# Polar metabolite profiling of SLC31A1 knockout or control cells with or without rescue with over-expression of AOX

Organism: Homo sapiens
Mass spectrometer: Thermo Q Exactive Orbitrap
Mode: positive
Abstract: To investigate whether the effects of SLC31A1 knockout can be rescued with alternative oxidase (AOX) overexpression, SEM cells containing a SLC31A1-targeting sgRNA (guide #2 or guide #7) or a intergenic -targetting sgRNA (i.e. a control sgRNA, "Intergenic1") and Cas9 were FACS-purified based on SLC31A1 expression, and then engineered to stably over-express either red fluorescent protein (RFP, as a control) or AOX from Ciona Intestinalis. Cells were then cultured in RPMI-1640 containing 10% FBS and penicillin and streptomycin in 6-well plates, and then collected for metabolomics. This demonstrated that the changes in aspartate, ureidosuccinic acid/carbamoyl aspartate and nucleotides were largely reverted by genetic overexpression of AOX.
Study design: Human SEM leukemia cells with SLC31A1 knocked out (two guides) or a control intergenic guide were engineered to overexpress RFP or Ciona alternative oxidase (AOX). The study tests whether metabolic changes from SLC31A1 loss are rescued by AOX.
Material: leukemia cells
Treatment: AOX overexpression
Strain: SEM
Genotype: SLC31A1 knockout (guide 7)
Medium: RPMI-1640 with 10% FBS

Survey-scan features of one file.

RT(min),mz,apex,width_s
2.50,168.079,8.3e4,35
2.50,370.044,5.1e4,15
2.52,214.107,3.7e5,35
2.52,199.097,1.6e5,41
2.52,169.133,1.2e5,35
2.52,136.063,1.1e5,30
2.52,129.102,9.6e4,93
2.52,211.045,8.5e4,29
2.52,347.079,6.9e4,38
2.52,664.454,6.7e4,45
2.52,681.476,5.7e4,76
2.52,433.030,5.4e4,24
2.52,222.076,4.9e4,14
2.52,160.076,3.7e4,8
2.55,323.086,3.0e5,42
2.55,367.077,1.7e5,39
2.55,184.133,6.1e4,36
2.55,451.062,5.0e4,14
2.55,489.090,4.0e4,9
2.55,368.069,3.7e4,15
2.57,268.960,1.6e5,18
2.60,169.086,8.5e4,65
2.60,516.008,6.2e4,18
2.60,183.113,5.1e4,30
2.60,155.045,4.0e4,41
2.60,299.003,3.7e4,14
2.63,234.077,1.1e5,44
2.63,167.089,6.0e4,15
2.63,446.054,5.7e4,17
2.63,136.112,5.3e4,58
2.63,219.057,5.3e4,17
2.63,274.201,5.0e4,33
2.63,185.064,4.8e4,9
2.63,135.102,4.6e4,17
2.63,186.149,4.6e4,21
2.63,179.127,3.9e4,9
2.63,185.129,3.7e4,9
2.65,89.059,1.1e5,42
2.65,167.076,7.2e4,30
2.65,283.092,5.7e4,38
2.65,376.058,4.8e4,18
2.65,165.048,4.1e4,14
2.65,125.107,3.3e4,12
2.68,130.086,2.0e5,44
2.68,279.097,2.0e5,27
2.68,216.123,2.0e5,44
2.68,351.081,1.8e5,41
2.68,197.045,6.3e4,21
2.68,220.072,5.8e4,6
2.68,241.082,5.3e4,38
2.68,213.123,4.4e4,36
2.68,132.102,4.3e4,26
2.68,627.529,4.3e4,9
2.68,257.179,3.9e4,9
2.70,169.097,3.3e5,39
2.70,146.980,2.5e5,41
2.70,124.063,1.9e5,42
2.70,332.330,1.6e5,47
2.70,212.055,1.4e5,24
2.70,298.096,1.3e5,32
2.70,152.100,1.0e5,38
2.70,388.056,9.8e4,21
2.70,355.063,9.5e4,45
2.70,228.087,8.0e4,49
2.70,172.116,7.8e4,78
2.70,157.170,7.5e4,50
2.70,227.066,7.3e4,15
2.70,227.103,6.6e4,81
2.70,341.169,6.3e4,45
2.70,462.966,6.2e4,11
2.70,156.102,5.5e4,41
2.70,174.055,4.2e4,21
2.70,266.113,4.1e4,8
2.73,133.086,1.2e5,39
2.73,250.118,9.0e4,48
2.73,299.086,8.7e4,35
2.73,343.153,5.6e4,11
2.73,128.107,3.6e4,17
2.75,251.102,1.8e5,35
2.75,446.991,1.3e5,14
2.75,260.185,8.2e4,45
2.75,761.985,7.0e4,42
2.75,184.097,4.5e4,27
2.78,194.118,1.3e5,103
2.78,475.073,9.5e4,26
2.78,100.076,9.4e4,51
2.78,160.133,5.8e4,82
2.78,161.165,5.7e4,55
2.78,333.152,5.1e4,20
2.78,316.125,5.1e4,8
2.78,314.180,5.1e4,14
2.78,218.081,4.0e4,9
2.78,157.133,3.9e4,27
2.78,398.046,3.7e4,9
2.78,105.033,3.6e4,6
2.78,324.082,3.6e4,11
2.78,308.279,3.2e4,6
2.80,208.154,2.5e5,24
2.80,197.092,1.0e5,45
2.80,339.081,8.9e4,38
